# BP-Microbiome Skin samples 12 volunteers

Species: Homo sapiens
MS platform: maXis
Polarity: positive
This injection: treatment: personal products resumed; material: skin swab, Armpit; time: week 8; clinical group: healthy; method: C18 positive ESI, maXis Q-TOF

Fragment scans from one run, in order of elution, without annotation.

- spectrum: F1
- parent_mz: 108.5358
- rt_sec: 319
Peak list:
98.5111 ... 100%;
87.0068 ... 46%

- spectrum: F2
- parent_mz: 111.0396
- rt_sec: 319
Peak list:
111.0389 ... 69%;
109.0350 ... 50%;
107.8798 ... 19%;
106.0172 ... 46%;
100.0072 ... 34%;
99.8602 ... 13%;
99.0139 ... 46%;
97.0279 ... 48%;
97.0122 ... 49%;
96.0076 ... 56%;
94.8568 ... 57%;
92.0664 ... 48%;
88.0251 ... 100%;
87.0017 ... 47%;
79.0153 ... 57%

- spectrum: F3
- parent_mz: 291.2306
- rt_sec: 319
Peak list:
274.2279 ... 36%;
273.2270 ... 100%;
260.1043 ... 21%;
256.2140 ... 40%;
255.2166 ... 31%;
255.2125 ... 38%;
227.1791 ... 37%;
219.0346 ... 32%;
216.1784 ... 37%;
213.1667 ... 19%;
191.1427 ... 39%;
166.1320 ... 10%;
165.1240 ... 27%;
164.0376 ... 31%;
161.1353 ... 60%;
159.0176 ... 31%;
150.1308 ... 30%;
143.0836 ... 28%;
83.0875 ... 56%

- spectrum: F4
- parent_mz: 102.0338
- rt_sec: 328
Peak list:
97.0377 ... 54%;
88.0241 ... 100%;
75.0592 ... 4%

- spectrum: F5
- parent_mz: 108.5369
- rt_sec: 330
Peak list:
106.5193 ... 43%;
106.0336 ... 39%;
98.6363 ... 10%;
98.5122 ... 100%

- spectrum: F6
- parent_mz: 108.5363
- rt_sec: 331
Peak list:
100.0967 ... 26%;
98.5132 ... 100%;
98.0143 ... 47%;
97.5121 ... 57%

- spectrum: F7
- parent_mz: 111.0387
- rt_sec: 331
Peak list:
109.5192 ... 26%;
108.5166 ... 29%;
107.5167 ... 23%;
102.8481 ... 3%;
99.5314 ... 100%;
98.5123 ... 33%;
97.7872 ... 17%;
90.5278 ... 23%;
90.5070 ... 21%;
88.8316 ... 12%;
87.0020 ... 29%;
79.0179 ... 26%

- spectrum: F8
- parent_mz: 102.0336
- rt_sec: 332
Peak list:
97.0318 ... 32%;
88.0233 ... 39%;
84.9607 ... 23%;
79.0179 ... 100%

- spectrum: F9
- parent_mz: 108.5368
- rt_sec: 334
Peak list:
100.0649 ... 35%;
98.9841 ... 24%;
96.0045 ... 94%;
87.0012 ... 94%;
86.0231 ... 100%

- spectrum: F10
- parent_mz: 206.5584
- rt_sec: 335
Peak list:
204.0540 ... 100%;
197.0051 ... 42%;
195.0459 ... 48%;
189.1307 ... 45%;
172.1063 ... 55%;
160.9885 ... 40%;
155.0691 ... 48%;
131.0015 ... 50%;
105.0370 ... 45%;
101.9510 ... 11%

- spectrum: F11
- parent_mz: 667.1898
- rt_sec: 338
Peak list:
665.0701 ... 26%;
664.8394 ... 37%;
664.3884 ... 24%;
664.3525 ... 24%;
663.9222 ... 16%;
663.4459 ... 18%;
651.2292 ... 20%;
651.1886 ... 26%;
618.3407 ... 21%;
595.4372 ... 17%;
561.1552 ... 17%;
421.1873 ... 22%;
413.2572 ... 22%;
407.2136 ... 16%;
392.2306 ... 15%;
391.2312 ... 20%;
391.1447 ... 16%;
383.2043 ... 23%;
381.2688 ... 36%;
354.0837 ... 29%;
353.0779 ... 100%;
352.8989 ... 29%;
343.1310 ... 25%;
338.1119 ... 17%;
337.1622 ... 17%;
337.1027 ... 26%;
333.2206 ... 24%;
306.2122 ... 30%;
306.0662 ... 17%;
250.1850 ... 18%;
237.0643 ... 17%;
232.0560 ... 27%;
213.1581 ... 16%;
185.1522 ... 21%;
183.1371 ... 36%;
177.8730 ... 17%

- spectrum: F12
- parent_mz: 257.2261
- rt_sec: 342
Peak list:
257.2280 ... 100%;
245.0703 ... 28%;
239.1715 ... 23%;
239.1469 ... 22%;
230.1429 ... 33%;
229.1909 ... 25%;
227.1250 ... 25%;
222.9560 ... 24%;
215.1769 ... 14%;
205.1201 ... 30%;
203.1065 ... 31%;
200.9365 ... 36%;
175.1394 ... 30%;
162.1259 ... 41%;
149.1240 ... 31%;
95.0892 ... 30%;
93.0685 ... 29%;
79.0674 ... 4%

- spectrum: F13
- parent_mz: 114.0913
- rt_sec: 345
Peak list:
114.3733 ... 5%;
114.0900 ... 100%;
113.0737 ... 21%

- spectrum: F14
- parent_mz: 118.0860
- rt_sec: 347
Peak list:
118.0869 ... 100%;
115.4281 ... 11%

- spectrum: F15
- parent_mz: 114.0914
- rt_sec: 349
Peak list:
114.0936 ... 100%

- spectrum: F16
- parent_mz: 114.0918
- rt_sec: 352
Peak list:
114.2415 ... 14%;
114.0913 ... 100%;
114.0567 ... 31%

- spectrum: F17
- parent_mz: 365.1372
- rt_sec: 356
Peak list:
365.1367 ... 100%;
363.2697 ... 20%;
345.2478 ... 25%;
342.1373 ... 18%;
336.9431 ... 20%;
336.4106 ... 32%;
327.1628 ... 11%;
325.1702 ... 24%;
320.3026 ... 17%;
309.1482 ... 22%;
307.0998 ... 21%;
307.0406 ... 19%;
305.9235 ... 20%;
299.1981 ... 14%;
288.0292 ... 27%;
272.0823 ... 3%;
267.2314 ... 20%;
265.0974 ... 25%;
263.0719 ... 23%;
253.1715 ... 19%;
253.1304 ... 20%;
236.2110 ... 19%;
231.9772 ... 13%;
216.8775 ... 25%;
213.1290 ... 40%;
209.1543 ... 20%;
189.1525 ... 28%;
175.1079 ... 22%;
164.0758 ... 27%;
151.1018 ... 22%;
109.8835 ... 8%;
101.0577 ... 29%

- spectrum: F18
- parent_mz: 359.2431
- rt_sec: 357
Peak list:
359.2377 ... 38%;
357.3566 ... 32%;
357.2814 ... 20%;
357.1478 ... 44%;
343.3038 ... 23%;
341.2355 ... 41%;
324.2172 ... 27%;
323.1943 ... 34%;
318.1961 ... 22%;
314.2017 ... 25%;
313.2686 ... 30%;
305.2526 ... 42%;
297.2788 ... 23%;
289.8470 ... 32%;
289.2517 ... 21%;
277.2116 ... 29%;
235.1671 ... 29%;
219.1198 ... 8%;
217.1430 ... 36%;
209.0478 ... 45%;
199.1230 ... 46%;
190.1106 ... 36%;
176.0561 ... 4%;
163.0753 ... 100%;
153.0949 ... 35%;
143.1358 ... 34%;
135.0758 ... 29%;
125.0946 ... 33%;
114.0950 ... 11%

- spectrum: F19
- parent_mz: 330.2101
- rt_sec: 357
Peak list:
320.9681 ... 14%;
315.1468 ... 3%;
279.2443 ... 11%;
276.2130 ... 15%;
272.1642 ... 17%;
268.0509 ... 24%;
242.9183 ... 20%;
221.1963 ... 2%;
155.1433 ... 16%;
153.0974 ... 28%;
150.0698 ... 13%;
149.0578 ... 100%;
139.1095 ... 19%;
123.1126 ... 18%;
105.0349 ... 11%;
91.0562 ... 16%

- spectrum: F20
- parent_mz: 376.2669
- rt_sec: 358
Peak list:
360.2574 ... 53%;
359.2457 ... 21%;
358.1481 ... 46%;
357.1424 ... 52%;
347.2081 ... 24%;
341.1818 ... 29%;
340.0408 ... 38%;
316.1852 ... 25%;
313.2159 ... 35%;
297.2309 ... 29%;
289.1671 ... 39%;
277.1653 ... 38%;
275.2623 ... 47%;
261.1054 ... 25%;
250.9400 ... 37%;
233.1959 ... 50%;
231.1271 ... 37%;
227.0621 ... 19%;
219.1492 ... 40%;
218.0089 ... 10%;
217.1449 ... 77%;
199.1358 ... 34%;
195.1707 ... 23%;
155.1037 ... 29%;
153.0882 ... 87%;
125.0958 ... 49%;
97.1042 ... 100%;
85.0871 ... 5%

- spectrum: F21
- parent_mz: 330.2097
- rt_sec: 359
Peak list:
328.0512 ... 34%;
323.2121 ... 41%;
315.1220 ... 10%;
314.1805 ... 28%;
313.1803 ... 49%;
312.3263 ... 33%;
311.3188 ... 35%;
300.1373 ... 22%;
266.0562 ... 34%;
243.1042 ... 39%;
215.1447 ... 33%;
185.0249 ... 40%;
178.0797 ... 41%;
177.0202 ... 35%;
149.0613 ... 100%;
146.0977 ... 44%;
144.0911 ... 37%;
127.1171 ... 36%;
123.1258 ... 46%;
105.0348 ... 33%

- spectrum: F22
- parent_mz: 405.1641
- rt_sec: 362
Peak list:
405.1654 ... 100%;
389.1929 ... 24%;
387.2337 ... 24%;
387.1797 ... 16%;
387.1524 ... 39%;
380.1592 ... 23%;
376.3857 ... 20%;
369.1421 ... 21%;
368.2729 ... 23%;
326.6739 ... 33%;
291.2160 ... 23%;
288.1608 ... 29%;
277.0066 ... 28%;
223.9754 ... 34%;
161.0924 ... 28%;
155.1037 ... 39%;
127.1486 ... 32%;
123.1214 ... 11%

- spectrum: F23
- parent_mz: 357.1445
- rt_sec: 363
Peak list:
357.1454 ... 100%;
355.1990 ... 46%;
341.2405 ... 33%;
339.1872 ... 31%;
338.1372 ... 14%;
332.2231 ... 24%;
323.2336 ... 42%;
322.2515 ... 37%;
321.2424 ... 32%;
321.1177 ... 27%;
320.9075 ... 31%;
313.2018 ... 36%;
288.9305 ... 34%;
271.2663 ... 37%;
263.1717 ... 41%;
233.9250 ... 40%;
229.1545 ... 42%;
221.1520 ... 38%;
214.8008 ... 11%;
213.8434 ... 44%;
148.0674 ... 29%;
140.0748 ... 42%;
130.0475 ... 24%;
88.0781 ... 4%

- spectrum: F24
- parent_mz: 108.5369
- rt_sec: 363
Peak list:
106.5377 ... 42%;
98.5124 ... 100%;
96.0103 ... 27%;
90.5240 ... 26%;
77.4827 ... 17%

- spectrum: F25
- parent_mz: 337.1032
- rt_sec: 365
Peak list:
337.1000 ... 100%;
335.1864 ... 40%;
335.1609 ... 18%;
319.1969 ... 33%;
236.9570 ... 10%;
236.2475 ... 38%;
206.9292 ... 24%;
194.8376 ... 4%;
167.0736 ... 38%;
155.0541 ... 32%;
151.0944 ... 24%;
133.0641 ... 26%

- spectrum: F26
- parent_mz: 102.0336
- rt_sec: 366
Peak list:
97.0253 ... 100%;
88.9422 ... 21%;
88.0248 ... 91%

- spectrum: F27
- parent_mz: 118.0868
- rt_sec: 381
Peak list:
118.1566 ... 9%;
118.0854 ... 100%

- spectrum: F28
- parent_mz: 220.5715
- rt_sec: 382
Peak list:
218.0707 ... 66%;
215.0226 ... 40%;
210.0725 ... 44%;
209.0622 ... 100%;
203.1379 ... 35%;
197.0082 ... 8%;
185.0792 ... 17%;
181.0020 ... 39%;
106.0295 ... 44%;
105.0350 ... 79%

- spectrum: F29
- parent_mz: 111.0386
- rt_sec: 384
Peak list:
99.0098 ... 100%;
88.0250 ... 72%

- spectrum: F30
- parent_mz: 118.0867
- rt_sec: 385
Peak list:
118.0868 ... 100%;
97.9957 ... 10%

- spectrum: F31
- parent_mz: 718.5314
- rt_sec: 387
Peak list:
718.5278 ... 100%;
715.4194 ... 32%;
622.4254 ... 37%;
620.4332 ... 28%;
619.4604 ... 28%;
602.4232 ... 28%;
590.2917 ... 35%;
580.1926 ... 33%;
525.3254 ... 27%;
481.2909 ... 35%;
467.2773 ... 38%;
457.8713 ... 30%;
453.2761 ... 35%;
441.1563 ... 34%;
439.1295 ... 30%;
436.8080 ... 37%;
433.1595 ... 32%;
416.0015 ... 29%;
403.2038 ... 29%;
373.1607 ... 29%;
372.1638 ... 33%;
371.1645 ... 79%;
369.0593 ... 44%;
346.2125 ... 39%;
345.7910 ... 29%;
313.1773 ... 32%;
297.2070 ... 26%;
295.2158 ... 26%;
243.2625 ... 35%;
243.2346 ... 25%;
242.8596 ... 27%;
178.1223 ... 38%;
177.1102 ... 26%;
169.0995 ... 38%;
117.0872 ... 45%;
97.1003 ... 53%

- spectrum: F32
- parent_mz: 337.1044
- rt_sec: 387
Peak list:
335.1324 ... 68%;
317.1829 ... 44%;
308.1982 ... 47%;
303.2624 ... 53%;
296.1729 ... 92%;
277.1191 ... 59%;
254.2481 ... 38%;
242.9215 ... 100%;
193.0023 ... 8%;
175.1184 ... 59%;
170.9554 ... 72%;
169.1202 ... 55%;
107.9665 ... 44%;
97.0984 ... 69%;
89.0566 ... 49%

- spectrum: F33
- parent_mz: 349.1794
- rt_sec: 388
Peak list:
349.1810 ... 100%;
334.8008 ... 4%;
333.3062 ... 22%;
314.9598 ... 13%;
307.2635 ... 26%;
302.9405 ... 39%;
181.0633 ... 36%;
149.0803 ... 43%;
135.0782 ... 23%;
133.0870 ... 24%

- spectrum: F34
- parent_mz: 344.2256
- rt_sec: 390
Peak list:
342.2659 ... 36%;
327.1950 ... 65%;
326.1243 ... 21%;
324.3276 ... 39%;
311.2733 ... 38%;
310.8736 ... 31%;
307.0753 ... 41%;
302.1452 ... 29%;
301.1439 ... 39%;
296.3165 ... 23%;
283.2148 ... 34%;
280.2784 ... 32%;
278.8890 ... 37%;
277.2249 ... 33%;
276.1535 ... 30%;
275.1535 ... 38%;
261.1408 ... 50%;
257.1470 ... 35%;
256.2298 ... 26%;
199.0473 ... 55%;
185.0222 ... 27%;
170.1065 ... 36%;
164.0885 ... 23%;
163.0771 ... 100%;
161.9817 ... 47%;
137.0934 ... 32%;
135.0458 ... 38%;
131.0811 ... 41%;
120.0701 ... 43%;
105.0981 ... 16%;
105.0838 ... 33%;
82.9462 ... 51%;
80.9487 ... 47%

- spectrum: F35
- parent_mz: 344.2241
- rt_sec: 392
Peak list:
342.2255 ... 39%;
327.2490 ... 43%;
325.3279 ... 30%;
324.3211 ... 29%;
309.1656 ... 17%;
303.1516 ... 34%;
302.1936 ... 58%;
301.1405 ... 100%;
286.1227 ... 22%;
266.9390 ... 28%;
263.2041 ... 35%;
257.2299 ... 47%;
243.2252 ... 41%;
229.0977 ... 41%;
171.0646 ... 41%;
163.0720 ... 91%;
162.1943 ... 52%;
126.8976 ... 5%;
107.0863 ... 41%;
105.0362 ... 47%;
99.0810 ... 41%

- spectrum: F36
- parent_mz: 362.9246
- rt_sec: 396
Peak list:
345.2440 ... 95%;
323.2552 ... 23%;
300.8543 ... 48%;
279.1381 ... 69%;
257.1407 ... 53%;
253.1525 ... 58%;
249.1484 ... 51%;
247.8917 ... 38%;
233.1595 ... 100%;
227.8837 ... 67%;
221.1757 ... 70%;
219.0198 ... 60%;
204.0738 ... 38%;
163.0715 ... 48%;
158.9674 ... 70%;
151.0969 ... 93%;
145.0975 ... 70%;
135.1036 ... 66%;
118.8360 ... 8%;
107.9685 ... 77%;
103.0397 ... 8%

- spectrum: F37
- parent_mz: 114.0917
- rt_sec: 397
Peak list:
114.0902 ... 100%;
96.0824 ... 26%

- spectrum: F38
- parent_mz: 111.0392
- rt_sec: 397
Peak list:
99.0126 ... 63%;
98.0311 ... 56%;
97.0318 ... 100%;
96.1077 ... 21%;
74.9697 ... 31%

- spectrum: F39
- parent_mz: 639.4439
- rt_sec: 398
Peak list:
639.4413 ... 100%;
637.3876 ... 28%;
633.4342 ... 35%;
630.9227 ... 37%;
604.8701 ... 44%;
595.6989 ... 30%;
588.9352 ... 27%;
582.2438 ... 28%;
573.1893 ... 29%;
554.2585 ... 35%;
549.3134 ... 31%;
535.2131 ... 28%;
506.2782 ... 26%;
499.2933 ... 25%;
486.8587 ... 26%;
446.0886 ... 29%;
422.2444 ... 40%;
395.3270 ... 23%;
385.1250 ... 30%;
379.2683 ... 34%;
369.1127 ... 25%;
365.1286 ... 27%;
340.2206 ... 27%;
338.1008 ... 28%;
325.2311 ... 23%;
324.2424 ... 41%;
317.2112 ... 28%;
315.1892 ... 27%;
289.8438 ... 25%;
277.1522 ... 27%;
258.9993 ... 31%;
199.1259 ... 44%;
155.0988 ... 42%;
144.1437 ... 36%;
140.0701 ... 37%;
133.0894 ... 35%

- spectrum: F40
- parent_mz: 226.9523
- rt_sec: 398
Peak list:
226.9494 ... 36%;
211.0965 ... 59%;
209.1906 ... 88%;
204.9608 ... 31%;
192.1471 ... 62%;
191.1833 ... 41%;
191.0712 ... 39%;
185.0818 ... 37%;
184.9926 ... 43%;
164.9274 ... 24%;
160.9108 ... 23%;
158.9649 ... 81%;
143.1073 ... 67%;
138.0938 ... 25%;
115.9606 ... 39%;
90.9760 ... 100%
